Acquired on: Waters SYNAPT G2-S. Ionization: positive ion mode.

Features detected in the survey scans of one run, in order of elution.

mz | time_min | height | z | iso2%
299.055 | 3.77 | 5.8e3 | 1 | -
210.110 | 3.77 | 5.0e3 | - | -
226.075 | 3.77 | 2.6e3 | - | -
399.204 | 3.77 | 2.0e3 | - | -
273.113 | 3.77 | 1.0e3 | - | -
286.107 | 3.77 | 1.0e3 | - | -
276.123 | 3.77 | 8.0e2 | - | -
291.118 | 3.77 | 7.1e2 | - | -
147.080 | 3.77 | 6.3e2 | - | -
113.987 | 3.77 | 5.5e2 | - | -
309.128 | 3.77 | 4.8e2 | - | -
1162.866 | 3.77 | 3.8e2 | - | -
209.117 | 3.80 | 3.6e3 | - | -
411.161 | 3.80 | 1.7e3 | - | -
426.178 | 3.80 | 7.7e2 | - | -
311.146 | 3.80 | 6.9e2 | - | -
357.003 | 3.80 | 5.9e2 | - | -
267.137 | 3.80 | 5.0e2 | - | -
234.149 | 3.81 | 7.9e3 | 1 | -
507.113 | 3.81 | 2.1e3 | - | -
295.152 | 3.81 | 1.3e3 | - | -
279.093 | 3.81 | 1.3e3 | - | -
242.119 | 3.81 | 6.8e2 | - | -
238.146 | 3.81 | 6.1e2 | - | -
396.170 | 3.81 | 5.9e2 | - | -
372.970 | 3.81 | 4.5e2 | - | -
357.007 | 3.81 | 4.2e2 | - | -
192.139 | 3.81 | 3.9e2 | - | -
125.096 | 3.83 | 7.1e3 | 1 | -
220.137 | 3.83 | 3.3e3 | 1 | -
143.107 | 3.83 | 2.6e3 | - | -
156.066 | 3.83 | 1.5e3 | - | -
163.112 | 3.83 | 1.2e3 | - | -
238.143 | 3.85 | 1.4e3 | - | -
278.136 | 3.85 | 1.3e3 | - | -
215.143 | 3.85 | 5.5e2 | - | -
249.073 | 3.87 | 7.6e3 | 1 | -
167.071 | 3.87 | 5.2e3 | - | -
249.146 | 3.87 | 4.7e3 | 1 | -
121.065 | 3.87 | 4.5e3 | - | -
291.157 | 3.87 | 2.7e3 | - | -
251.164 | 3.87 | 1.9e3 | - | -
233.154 | 3.87 | 1.6e3 | - | -
265.039 | 3.87 | 1.0e3 | - | -
343.223 | 3.87 | 8.2e2 | - | -
351.017 | 3.88 | 3.4e3 | - | -
247.133 | 3.88 | 1.9e3 | - | -
265.144 | 3.88 | 1.8e3 | - | -
477.102 | 3.88 | 1.3e3 | 1 | -
219.138 | 3.88 | 1.1e3 | - | -
262.105 | 3.88 | 8.0e2 | - | -
201.127 | 3.88 | 6.1e2 | - | -
205.158 | 3.88 | 4.9e2 | - | -
229.123 | 3.88 | 4.9e2 | - | -
237.112 | 3.88 | 4.3e2 | - | -
376.269 | 3.90 | 2.2e3 | - | -
293.136 | 3.90 | 1.9e3 | - | -
370.221 | 3.90 | 1.5e3 | 1 | -
223.169 | 3.90 | 1.2e3 | - | -
309.168 | 3.90 | 9.3e2 | - | -
457.204 | 3.90 | 8.6e2 | - | -
241.180 | 3.90 | 6.5e2 | - | -
265.103 | 3.90 | 6.0e2 | - | -
301.071 | 3.90 | 4.6e2 | - | -
263.127 | 3.92 | 1.4e3 | - | -
266.139 | 3.92 | 1.3e3 | - | -
582.217 | 3.92 | 6.3e2 | - | -
344.243 | 3.93 | 2.8e3 | 1 | -
516.249 | 3.93 | 1.8e3 | 1 | -
295.152 | 3.93 | 1.2e3 | - | -
297.148 | 3.93 | 6.2e2 | - | -
177.164 | 3.93 | 5.1e2 | - | -
357.212 | 3.93 | 4.7e2 | - | -
516.246 | 3.95 | 1.1e3 | 1 | -
357.088 | 3.95 | 6.9e2 | - | -
113.964 | 3.95 | 6.4e2 | - | -
316.213 | 3.95 | 4.9e2 | - | -
538.227 | 3.95 | 4.4e2 | - | -
409.022 | 3.95 | 4.3e2 | - | -
461.107 | 3.97 | 1.4e3 | - | -
285.076 | 3.97 | 1.0e3 | 1 | -
277.141 | 3.97 | 4.7e2 | - | -
293.041 | 3.97 | 4.6e2 | - | -
249.147 | 3.99 | 2.6e3 | - | -
385.183 | 3.99 | 1.1e3 | - | -
196.954 | 3.99 | 3.7e2 | - | -
336.024 | 3.99 | 3.5e2 | - | -
288.070 | 4.00 | 7.4e2 | - | -
371.166 | 4.00 | 5.4e2 | - | -
137.060 | 4.00 | 4.8e2 | - | -
164.107 | 4.02 | 1.8e3 | - | -
512.155 | 4.02 | 5.0e2 | - | -
272.061 | 4.04 | 1.4e3 | - | -
325.144 | 4.04 | 7.2e2 | - | -
135.117 | 4.07 | 4.6e3 | - | -
392.228 | 4.07 | 3.1e3 | - | -
224.128 | 4.07 | 2.8e3 | - | -
149.097 | 4.07 | 2.1e3 | - | -
177.128 | 4.07 | 1.5e3 | - | -
248.089 | 4.07 | 1.2e3 | - | -
459.154 | 4.07 | 1.1e3 | - | -
166.086 | 4.07 | 9.1e2 | - | -
428.137 | 4.07 | 9.1e2 | - | -
311.183 | 4.07 | 8.9e2 | - | -
280.096 | 4.07 | 7.0e2 | - | -
307.165 | 4.07 | 5.7e2 | - | -
415.194 | 4.07 | 5.4e2 | - | -
321.168 | 4.07 | 4.7e2 | - | -
301.072 | 4.07 | 3.8e2 | - | -
223.169 | 4.08 | 5.6e3 | 1 | -
457.204 | 4.08 | 3.6e3 | - | -
241.180 | 4.08 | 2.7e3 | - | -
265.143 | 4.08 | 1.9e3 | - | -
417.211 | 4.08 | 1.4e3 | - | -
107.086 | 4.08 | 1.3e3 | - | -
121.102 | 4.08 | 1.2e3 | - | -
463.087 | 4.08 | 1.1e3 | - | -
280.152 | 4.08 | 1.1e3 | - | -
281.172 | 4.08 | 1.1e3 | - | -
473.176 | 4.08 | 1.0e3 | - | -
205.159 | 4.08 | 1.0e3 | - | -
253.141 | 4.08 | 6.4e2 | - | -
247.132 | 4.08 | 6.1e2 | - | -
263.126 | 4.08 | 4.3e2 | - | -
290.136 | 4.08 | 4.1e2 | - | -
290.178 | 4.08 | 3.8e2 | - | -
118.066 | 4.08 | 3.5e2 | - | -
165.055 | 4.10 | 2.4e3 | - | -
207.066 | 4.10 | 2.1e3 | - | -
449.179 | 4.10 | 1.8e3 | - | -
444.223 | 4.10 | 1.8e3 | - | -
239.059 | 4.10 | 1.7e3 | - | -
223.094 | 4.10 | 1.5e3 | - | -
267.121 | 4.10 | 1.4e3 | - | -
165.091 | 4.10 | 1.3e3 | - | -
137.096 | 4.10 | 1.3e3 | - | -
258.170 | 4.10 | 1.2e3 | - | -
221.048 | 4.10 | 9.5e2 | - | -
299.092 | 4.10 | 8.5e2 | - | -
297.142 | 4.10 | 8.5e2 | - | -
163.112 | 4.10 | 7.2e2 | - | -
349.125 | 4.10 | 7.0e2 | - | -
245.076 | 4.10 | 6.9e2 | - | -
109.101 | 4.10 | 6.3e2 | - | -
287.056 | 4.10 | 5.6e2 | - | -
297.167 | 4.10 | 5.1e2 | - | -
368.210 | 4.10 | 4.8e2 | - | -
249.112 | 4.10 | 4.7e2 | - | -
147.081 | 4.10 | 4.4e2 | - | -
426.173 | 4.10 | 4.4e2 | - | -
312.126 | 4.10 | 4.1e2 | - | -
347.113 | 4.12 | 1.4e3 | - | -
385.146 | 4.12 | 6.1e2 | - | -
178.087 | 4.12 | 5.1e2 | - | -
272.064 | 4.12 | 4.5e2 | - | -
169.122 | 4.12 | 3.6e2 | - | -
270.170 | 4.13 | 9.7e2 | - | -
485.119 | 4.13 | 7.8e2 | - | -
309.087 | 4.13 | 6.5e2 | - | -
459.090 | 4.15 | 8.9e2 | - | -
261.111 | 4.15 | 8.5e2 | - | -
243.102 | 4.15 | 5.5e2 | - | -
193.122 | 4.15 | 3.6e2 | - | -
221.117 | 4.15 | 3.6e2 | - | -
325.150 | 4.17 | 2.0e3 | - | -
177.164 | 4.17 | 1.1e3 | - | -
411.199 | 4.17 | 8.9e2 | - | -
164.108 | 4.17 | 4.6e2 | - | -
267.157 | 4.17 | 4.1e2 | - | -
221.154 | 4.17 | 4.0e2 | - | -
308.147 | 4.19 | 3.2e3 | - | -
229.122 | 4.19 | 1.6e3 | - | -
280.153 | 4.19 | 1.5e3 | - | -
268.154 | 4.19 | 1.5e3 | - | -
385.183 | 4.19 | 1.3e3 | - | -
220.169 | 4.19 | 9.2e2 | - | -
194.116 | 4.19 | 8.6e2 | - | -
210.111 | 4.19 | 7.2e2 | - | -
149.060 | 4.19 | 6.4e2 | - | -
286.165 | 4.19 | 4.7e2 | - | -
279.157 | 4.19 | 4.1e2 | - | -
240.160 | 4.20 | 2.5e3 | - | -
233.079 | 4.20 | 1.3e3 | 1 | -
195.138 | 4.20 | 1.2e3 | - | -
147.117 | 4.20 | 8.8e2 | - | -
341.243 | 4.20 | 8.7e2 | - | -
165.128 | 4.20 | 6.9e2 | - | -
171.149 | 4.20 | 5.4e2 | - | -
411.161 | 4.20 | 4.7e2 | - | -
151.112 | 4.22 | 6.2e2 | - | -
250.144 | 4.22 | 5.7e2 | - | -
164.038 | 4.22 | 5.1e2 | - | -
276.197 | 4.24 | 6.3e2 | - | -
793.444 | 4.24 | 6.1e2 | 2 | -
251.162 | 4.25 | 5.3e3 | 1 | -
175.148 | 4.25 | 6.8e2 | - | -
371.204 | 4.25 | 4.1e2 | - | -
133.101 | 4.27 | 8.7e2 | - | -
152.107 | 4.27 | 4.8e2 | - | -
372.238 | 4.29 | 1.6e3 | 1 | -
